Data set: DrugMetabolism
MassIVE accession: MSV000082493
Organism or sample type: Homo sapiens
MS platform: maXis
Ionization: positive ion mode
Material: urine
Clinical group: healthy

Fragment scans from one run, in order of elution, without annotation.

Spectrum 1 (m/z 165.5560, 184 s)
125.054 <100>
148.072 <73>
84.952 <60>
126.060 <44>
148.022 <43>
142.053 <41>
155.049 <39>
117.051 <36>
101.062 <25>
144.103 <23>
119.082 <21>

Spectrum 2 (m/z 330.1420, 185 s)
295.141 <100>
253.104 <23>
289.081 <22>
149.057 <21>
296.144 <21>
294.133 <17>
248.054 <11>
254.106 <11>
262.075 <8>
226.090 <8>
313.079 <7>
189.021 <7>
300.148 <7>
303.105 <6>
247.055 <6>
288.076 <6>
213.087 <6>
170.083 <5>
274.121 <5>
285.148 <5>
315.097 <4>
212.084 <4>
246.041 <4>

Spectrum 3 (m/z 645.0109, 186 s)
464.804 <100>
150.080 <88>
509.020 <85>
570.369 <85>
584.947 <80>
586.994 <80>
588.858 <80>
330.110 <76>
409.050 <73>
83.015 <71>
202.068 <68>
495.073 <66>
494.793 <63>
353.049 <61>
540.801 <59>
525.710 <54>
257.114 <51>
313.010 <46>
627.089 <44>
442.944 <41>
524.652 <39>
550.747 <39>
642.091 <39>

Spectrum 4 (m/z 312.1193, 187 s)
312.118 <100>
149.055 <13>
276.139 <5>
105.027 <4>
194.082 <3>
295.215 <3>
252.954 <3>
229.025 <2>
134.063 <2>
277.149 <2>
229.059 <2>
277.037 <2>
286.061 <2>
205.049 <2>
270.091 <2>
121.091 <2>
257.089 <2>
268.929 <2>
232.060 <2>
253.068 <2>
257.021 <2>
222.117 <2>
231.067 <2>
230.073 <2>
288.990 <2>
190.922 <2>
220.941 <2>
213.024 <2>

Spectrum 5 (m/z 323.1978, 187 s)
323.195 <100>
213.127 <15>
75.089 <14>
227.143 <13>
287.208 <10>
139.071 <9>
282.053 <8>
285.113 <7>
206.973 <7>
262.940 <7>
144.988 <6>
171.074 <6>
198.099 <6>
217.959 <6>
216.967 <5>
164.921 <5>
215.131 <4>
321.132 <4>
291.147 <4>
211.063 <4>

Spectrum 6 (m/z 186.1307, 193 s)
163.113 <100>
145.101 <25>
127.089 <18>
144.985 <13>
164.059 <11>
97.041 <11>
107.043 <10>
162.993 <10>
181.121 <10>
84.948 <9>
89.037 <9>
182.123 <8>
75.020 <8>
123.943 <7>
163.009 <7>
183.120 <7>
105.939 <6>
163.939 <6>
181.921 <5>

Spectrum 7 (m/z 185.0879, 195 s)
163.113 <100>
181.121 <17>
162.057 <11>
89.034 <10>
156.144 <9>
134.996 <9>
170.060 <9>
145.101 <8>
164.115 <8>
180.913 <7>
149.057 <6>
185.084 <5>
181.950 <5>

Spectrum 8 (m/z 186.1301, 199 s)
163.112 <100>
145.102 <33>
186.129 <27>
127.089 <27>
181.122 <26>
164.112 <14>
144.990 <13>
115.052 <9>
93.029 <8>
127.119 <7>
99.056 <6>
163.059 <5>
179.028 <5>
142.155 <5>
79.013 <5>
143.932 <5>
181.938 <5>
127.033 <4>
144.894 <4>
161.097 <4>
162.003 <4>
122.066 <4>
103.051 <4>
165.122 <4>
102.966 <3>
146.107 <3>
182.130 <3>
157.970 <3>

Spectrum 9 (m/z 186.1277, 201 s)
163.112 <100>
181.119 <25>
127.092 <16>
145.101 <14>
95.010 <11>
181.013 <10>
93.028 <10>
86.931 <10>
163.935 <9>
145.066 <7>
99.058 <6>
165.104 <6>
144.987 <5>
163.079 <5>
154.058 <4>
178.990 <4>

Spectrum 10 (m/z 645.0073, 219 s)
645.010 <100>
330.284 <66>
395.038 <56>
466.331 <54>
520.548 <49>
532.954 <46>
545.900 <46>
497.999 <44>
629.144 <41>
383.031 <39>
516.572 <39>
626.900 <36>
553.172 <33>
500.804 <31>
505.907 <31>
542.545 <31>
600.924 <31>
610.997 <31>
643.004 <31>
337.100 <30>
486.739 <30>
550.039 <30>
581.703 <30>
492.888 <28>
492.954 <28>
506.943 <28>
591.053 <28>
465.689 <26>

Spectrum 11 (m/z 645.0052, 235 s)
645.013 <100>
533.513 <51>
594.948 <47>
533.167 <46>
532.446 <41>
542.999 <40>
324.997 <37>
367.397 <37>
399.856 <37>
541.868 <35>
345.002 <34>
560.018 <34>
405.089 <32>
517.359 <32>
492.932 <31>
603.025 <31>
467.982 <28>
548.864 <28>
595.036 <28>
164.911 <26>
540.820 <26>
504.823 <25>
430.910 <24>
559.964 <24>

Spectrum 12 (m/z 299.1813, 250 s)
299.181 <100>
217.034 <11>
231.048 <7>
292.909 <7>
175.147 <6>
198.852 <5>
215.881 <4>

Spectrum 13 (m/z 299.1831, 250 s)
299.181 <100>
218.858 <6>
102.085 <5>
233.922 <5>
125.100 <5>
253.197 <5>
253.148 <4>
295.054 <4>
230.863 <4>
284.302 <4>
254.838 <4>

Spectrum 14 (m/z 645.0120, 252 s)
645.013 <100>
299.029 <32>
417.029 <30>
487.852 <29>
517.052 <29>
280.852 <28>
418.971 <28>
525.973 <27>
529.261 <27>
597.923 <21>
380.812 <20>
625.095 <20>
605.997 <18>
434.756 <17>

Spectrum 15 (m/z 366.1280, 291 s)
145.018 <100>
243.100 <92>
274.223 <64>
325.727 <59>
306.880 <56>
86.095 <49>
245.002 <49>
321.986 <49>
349.170 <49>
346.018 <46>

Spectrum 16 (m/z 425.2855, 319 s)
425.285 <100>
378.768 <6>
338.117 <6>
406.102 <6>
167.046 <5>

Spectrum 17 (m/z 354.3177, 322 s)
331.303 <100>
354.317 <38>
332.303 <32>
313.293 <21>
147.078 <18>
117.069 <15>
149.098 <9>
85.106 <8>
351.824 <7>
99.062 <7>
121.072 <7>
295.275 <7>
95.011 <7>
245.238 <6>
312.058 <6>
139.074 <6>
87.017 <6>
113.071 <6>
349.250 <5>
76.997 <5>
349.313 <5>
239.216 <5>
275.231 <5>
339.330 <5>

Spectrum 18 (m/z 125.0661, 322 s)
115.957 <100>
83.054 <43>
97.060 <41>
101.942 <40>
107.047 <20>

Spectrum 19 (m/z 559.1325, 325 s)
559.130 <100>
373.101 <10>
225.058 <8>
357.062 <7>
372.106 <7>
375.097 <4>
374.099 <4>
210.010 <4>
224.063 <3>
283.060 <3>
341.049 <3>
355.060 <3>
529.726 <3>
243.930 <3>
307.006 <3>
376.081 <3>
498.893 <3>
241.019 <2>
370.981 <2>
371.098 <2>
326.784 <2>
337.100 <2>
557.311 <2>
219.006 <2>
288.008 <2>
358.068 <2>
517.334 <2>
557.162 <2>

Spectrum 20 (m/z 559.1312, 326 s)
559.132 <100>
356.073 <6>
373.099 <6>
372.095 <5>
225.059 <4>
371.096 <4>
357.067 <3>
223.061 <3>
299.060 <3>
301.068 <3>
355.084 <3>
285.013 <2>
374.121 <2>
417.031 <2>
352.804 <2>
224.063 <2>
358.069 <2>
361.012 <1>
269.011 <1>
373.067 <1>
460.357 <1>
193.083 <1>
282.053 <1>
300.065 <1>
287.005 <1>
298.073 <1>
393.163 <1>
301.040 <1>

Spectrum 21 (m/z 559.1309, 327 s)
559.130 <100>
223.059 <16>
386.989 <11>
278.023 <10>
441.192 <9>
524.020 <9>
397.139 <8>
557.395 <8>
376.081 <7>
225.060 <7>
246.942 <7>
356.069 <7>
371.101 <7>
374.082 <7>
195.090 <7>
336.198 <7>
375.092 <6>
287.009 <6>
297.082 <6>
227.037 <6>
357.097 <6>
358.066 <6>
372.097 <5>

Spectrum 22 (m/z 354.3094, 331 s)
331.299 <100>
313.292 <36>
332.297 <18>
113.073 <17>
76.998 <15>
314.298 <13>
93.030 <12>
131.081 <11>
183.208 <11>
237.191 <10>
308.967 <10>
315.291 <10>
95.017 <9>
147.082 <9>
89.036 <9>
129.067 <9>
90.971 <8>
114.076 <8>
221.107 <8>
243.120 <8>
133.078 <8>
352.195 <8>
117.069 <7>
352.129 <7>
189.947 <7>
246.219 <7>
83.018 <6>
97.040 <6>

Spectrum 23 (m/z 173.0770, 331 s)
173.076 <100>
131.923 <11>
132.086 <8>
119.052 <7>
139.984 <6>
133.914 <6>
151.933 <5>

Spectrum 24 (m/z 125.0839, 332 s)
115.961 <100>

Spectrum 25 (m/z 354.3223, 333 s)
331.302 <100>
354.318 <45>
332.303 <28>
313.291 <27>
131.086 <21>
147.081 <18>
99.056 <13>
333.300 <12>
212.184 <8>
233.079 <8>
314.299 <8>
125.058 <8>
111.114 <7>
129.070 <7>
312.197 <7>
352.230 <7>
117.068 <7>
312.280 <7>
331.912 <7>
162.097 <7>
141.105 <7>
352.192 <7>
308.910 <6>
349.309 <6>
184.071 <6>
295.155 <6>
350.333 <6>
103.073 <5>

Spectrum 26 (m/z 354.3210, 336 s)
331.305 <100>
354.320 <39>
313.286 <19>
314.294 <19>
129.069 <17>
332.308 <17>
131.087 <12>
117.069 <12>
333.307 <11>
114.076 <11>
127.092 <9>
233.076 <9>
95.007 <8>
139.152 <8>
177.122 <7>
178.038 <7>
184.880 <7>
203.003 <6>
208.129 <6>
331.228 <6>
136.077 <6>
101.040 <6>
351.835 <6>
295.929 <5>
115.959 <5>
265.235 <5>
267.241 <5>

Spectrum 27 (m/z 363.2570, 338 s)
149.021 <100>
361.150 <90>
305.111 <46>
361.269 <46>
235.896 <42>
175.033 <41>
352.826 <41>
315.044 <37>
184.867 <36>
361.194 <32>
243.091 <31>

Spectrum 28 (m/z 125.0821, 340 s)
125.083 <100>
115.961 <45>
98.097 <25>
119.953 <12>

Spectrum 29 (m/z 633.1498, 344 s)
633.151 <100>
357.074 <14>
372.105 <14>
373.102 <10>
356.070 <9>
371.101 <9>
223.059 <5>
448.120 <4>
225.059 <4>
358.061 <4>
299.060 <4>
149.042 <4>
301.059 <4>
297.090 <4>
631.431 <4>
431.090 <4>
267.065 <3>
284.048 <3>
374.096 <3>
167.052 <3>
429.095 <2>
371.056 <2>
373.792 <2>
390.189 <2>
631.089 <2>
286.016 <2>
361.028 <2>
385.013 <2>

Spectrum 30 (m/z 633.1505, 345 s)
633.149 <100>
373.097 <17>
357.068 <10>
372.099 <7>
371.100 <7>
356.062 <6>
374.104 <6>
299.059 <5>
301.061 <4>
355.076 <4>
447.130 <4>
445.132 <4>
287.010 <3>
223.061 <3>
446.107 <3>
297.090 <3>
375.098 <3>
225.053 <2>
285.010 <2>
361.028 <2>
298.076 <2>
343.020 <2>
224.061 <2>
300.090 <2>
403.985 <2>
190.890 <2>
227.039 <2>
354.159 <2>

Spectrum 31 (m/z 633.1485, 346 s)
633.150 <100>
373.100 <32>
225.062 <18>
357.070 <13>
356.075 <11>
301.059 <9>
299.062 <9>
371.105 <8>
374.111 <7>
372.095 <7>
223.061 <7>
227.032 <6>
224.055 <6>
446.121 <5>
269.000 <5>
355.129 <5>
550.043 <5>
361.011 <5>
375.100 <4>
548.727 <4>
239.091 <4>
286.846 <4>
554.275 <4>
447.189 <4>
493.046 <4>
371.070 <4>
515.829 <3>
134.010 <3>

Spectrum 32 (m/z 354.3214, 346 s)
331.303 <100>
354.321 <46>
313.292 <28>
332.305 <22>
76.999 <19>
121.062 <18>
147.076 <12>
349.307 <10>
314.301 <10>
175.127 <10>
311.276 <9>
352.124 <9>
261.027 <8>
284.175 <8>
332.344 <8>
334.307 <8>
168.995 <8>
99.057 <7>
111.109 <7>
129.069 <7>
251.259 <7>
281.102 <7>
317.188 <7>
223.131 <7>
260.971 <7>
337.162 <6>
285.258 <6>
295.291 <6>

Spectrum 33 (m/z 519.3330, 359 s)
347.178 <100>
459.305 <69>
403.241 <61>
404.240 <31>
291.113 <22>
460.308 <22>
348.178 <22>
482.327 <12>
292.115 <10>
459.263 <9>
498.948 <9>
223.115 <8>
405.252 <8>
205.024 <8>
481.275 <7>
365.189 <7>
238.998 <7>
240.223 <7>
459.416 <7>
298.348 <7>
396.017 <7>
422.251 <7>
113.057 <6>
294.111 <6>
329.173 <6>
279.878 <5>
405.206 <5>
461.292 <5>

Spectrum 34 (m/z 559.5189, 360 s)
559.524 <100>
209.079 <5>
236.017 <4>
475.218 <4>
484.711 <4>
543.304 <4>
391.205 <3>
278.801 <3>
312.133 <3>
211.091 <3>
539.792 <3>
549.999 <3>

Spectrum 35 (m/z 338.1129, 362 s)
198.118 <100>
321.291 <76>
303.311 <71>
324.758 <66>
276.148 <59>
81.063 <54>
100.071 <51>
203.986 <51>
232.203 <51>
269.271 <51>
189.088 <41>

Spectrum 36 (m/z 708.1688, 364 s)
708.162 <100>
372.098 <20>
357.073 <17>
432.089 <12>
365.149 <12>
355.081 <9>
373.109 <9>
447.111 <8>
449.130 <8>
371.094 <8>
429.085 <8>
356.056 <7>
704.419 <7>
631.331 <6>
705.555 <6>
298.088 <6>
315.977 <6>
446.083 <5>
227.040 <5>
701.687 <5>
115.082 <5>
358.076 <5>
706.154 <5>
274.178 <5>
373.075 <5>
286.009 <4>
374.095 <4>
598.021 <4>

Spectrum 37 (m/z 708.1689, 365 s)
708.169 <100>
373.090 <9>
226.042 <7>
372.108 <7>
374.100 <7>
357.072 <6>
356.073 <6>
361.024 <6>
705.924 <4>
448.103 <4>
223.063 <4>
225.060 <4>
431.091 <4>
705.365 <4>
184.070 <4>
445.115 <3>
448.160 <3>
432.073 <3>
149.135 <3>
377.067 <3>
313.844 <3>
359.066 <3>
647.511 <3>
702.780 <3>
298.073 <3>
391.112 <3>
269.987 <3>
447.120 <3>

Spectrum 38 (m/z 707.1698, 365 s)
707.169 <100>
373.098 <10>
447.114 <9>
355.070 <9>
371.103 <8>
372.105 <8>
431.088 <7>
297.081 <7>
223.061 <6>
356.078 <6>
225.060 <6>
374.089 <6>
357.069 <5>
299.069 <5>
167.049 <4>
430.100 <4>
173.077 <3>
337.100 <3>
301.063 <3>
446.121 <3>
448.113 <3>
445.117 <3>
224.053 <3>
300.077 <3>
360.019 <2>
415.028 <2>
538.268 <2>
166.082 <2>

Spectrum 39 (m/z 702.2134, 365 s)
355.071 <100>
371.099 <99>
223.063 <51>
445.118 <48>
372.101 <47>
429.094 <40>
373.093 <36>
299.063 <30>
285.011 <24>
297.078 <19>
447.121 <19>
359.028 <18>
356.076 <16>
357.068 <16>
431.083 <15>
167.052 <14>
281.049 <12>
430.094 <12>
225.045 <11>
190.897 <10>
203.110 <10>
266.999 <10>
430.072 <10>
446.134 <9>
224.062 <9>
283.025 <8>
374.105 <8>
462.309 <8>

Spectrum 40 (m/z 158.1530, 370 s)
158.151 <100>
115.961 <15>
133.974 <14>
117.954 <11>
102.082 <9>
126.964 <7>
135.949 <7>
139.057 <7>
148.957 <7>

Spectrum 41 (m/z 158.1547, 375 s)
115.960 <100>
146.008 <51>
102.083 <43>
138.956 <30>
140.074 <30>
133.922 <23>
134.141 <23>

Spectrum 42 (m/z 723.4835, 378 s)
663.454 <100>
664.452 <66>
685.438 <50>
607.392 <40>
608.401 <39>
551.337 <34>
665.461 <31>
552.334 <24>
495.266 <24>
439.201 <16>
609.415 <11>
317.015 <9>
383.138 <9>
200.014 <9>
552.263 <9>
665.548 <9>
294.322 <8>
385.239 <8>
440.219 <8>
454.289 <7>
641.088 <7>
704.526 <7>
307.111 <6>
686.442 <6>
337.106 <6>
371.170 <6>
427.873 <6>
439.170 <6>

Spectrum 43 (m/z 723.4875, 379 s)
663.454 <100>
664.453 <43>
607.389 <33>
685.437 <20>
551.325 <19>
665.459 <14>
608.398 <13>
495.265 <12>
686.438 <10>
552.326 <8>
553.335 <6>
439.204 <6>
496.275 <6>
609.400 <6>
383.141 <5>
721.475 <2>
327.076 <2>
162.897 <2>
685.332 <2>
550.279 <2>
666.451 <2>
497.261 <2>
685.256 <2>
698.262 <2>
403.940 <2>
451.788 <2>
686.531 <2>
177.005 <2>

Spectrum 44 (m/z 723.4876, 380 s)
663.456 <100>
664.458 <51>
607.392 <37>
551.327 <36>
685.432 <25>
608.395 <23>
495.266 <19>
686.441 <13>
439.203 <11>
665.461 <10>
552.330 <7>
383.142 <7>
496.272 <5>
553.334 <4>
609.399 <4>
327.077 <3>
666.473 <3>
384.159 <3>
440.211 <2>
365.134 <2>
607.477 <2>
610.408 <2>
497.271 <2>
607.992 <1>
326.074 <1>
552.449 <1>
563.379 <1>
663.808 <1>

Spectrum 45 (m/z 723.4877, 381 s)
663.454 <100>
664.457 <49>
607.390 <31>
685.437 <20>
551.332 <19>
495.265 <16>
665.463 <14>
608.393 <12>
439.203 <7>
552.330 <7>
496.274 <6>
686.440 <5>
383.146 <3>
609.392 <2>
327.080 <2>
666.470 <2>
251.054 <1>
440.207 <1>
553.333 <1>
497.264 <1>
551.391 <1>

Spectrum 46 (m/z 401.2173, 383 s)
352.680 <100>
377.999 <54>
353.676 <26>
354.175 <26>
163.079 <25>
353.177 <25>
387.005 <22>
399.297 <20>
369.000 <18>
199.073 <14>
117.953 <14>
357.997 <14>
161.917 <11>
352.768 <9>
363.159 <9>
349.975 <9>
115.957 <9>
337.974 <9>
353.222 <9>
360.185 <9>
389.732 <9>
141.986 <8>
381.699 <8>
95.081 <8>
191.142 <8>
222.012 <8>
333.813 <8>
336.985 <8>

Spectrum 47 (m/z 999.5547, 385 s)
337.104 <100>
685.437 <31>
338.113 <21>
686.444 <8>
688.459 <5>
340.270 <5>
335.186 <5>
339.110 <5>
685.495 <5>
413.287 <4>
997.723 <4>
217.927 <4>
341.266 <4>
446.107 <4>
344.918 <4>
983.061 <4>
355.078 <3>
203.018 <3>
359.030 <3>
284.047 <3>
336.260 <3>
919.688 <3>
571.861 <3>
754.994 <3>
920.087 <3>
999.554 <3>

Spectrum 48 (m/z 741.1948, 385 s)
299.061 <100>
503.109 <50>
359.026 <43>
239.092 <27>
300.061 <27>
504.105 <27>
429.090 <27>
355.072 <23>
301.061 <21>
360.025 <17>
416.036 <17>
430.094 <16>
415.038 <15>
505.108 <15>
281.051 <13>
431.086 <12>
283.051 <11>
221.082 <10>
344.971 <10>
356.068 <8>
167.050 <8>
149.040 <8>
240.091 <6>
147.060 <6>
664.034 <6>
357.078 <6>
225.041 <5>
342.013 <5>

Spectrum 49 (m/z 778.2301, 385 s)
371.102 <100>
355.070 <86>
299.064 <58>
445.120 <35>
503.109 <28>
446.119 <26>
359.027 <26>
223.058 <25>
429.090 <25>
373.104 <23>
372.107 <21>
357.064 <17>
300.069 <15>
297.084 <13>
389.113 <12>
356.072 <11>
430.079 <11>
519.125 <10>
281.051 <9>
286.008 <9>
342.997 <9>
301.052 <8>
266.992 <7>
448.104 <7>
431.084 <7>
168.053 <7>
504.108 <6>
167.043 <6>

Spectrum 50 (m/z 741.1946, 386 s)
299.062 <100>
503.110 <51>
429.089 <35>
359.030 <32>
415.036 <28>
504.111 <22>
430.087 <21>
355.068 <21>
281.050 <20>
300.058 <18>
239.096 <18>
505.109 <17>
149.041 <16>
431.089 <13>
225.042 <13>
416.037 <10>
341.019 <10>
301.056 <10>
285.009 <9>
344.976 <8>
357.067 <8>
360.027 <7>
417.038 <7>
361.021 <7>
221.084 <7>
283.031 <6>
147.061 <6>
282.050 <5>

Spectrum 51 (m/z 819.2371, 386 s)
371.101 <100>
356.071 <71>
299.062 <70>
355.067 <63>
429.094 <47>
430.083 <42>
360.028 <41>
359.023 <39>
445.120 <37>
372.100 <34>
297.083 <30>
503.115 <28>
223.059 <26>
504.105 <26>
389.114 <25>
149.040 <23>
373.097 <23>
447.114 <22>
225.037 <22>
446.116 <21>
741.188 <21>
519.132 <20>
281.050 <19>
147.065 <17>
285.007 <16>
357.068 <15>
167.050 <15>
448.107 <14>
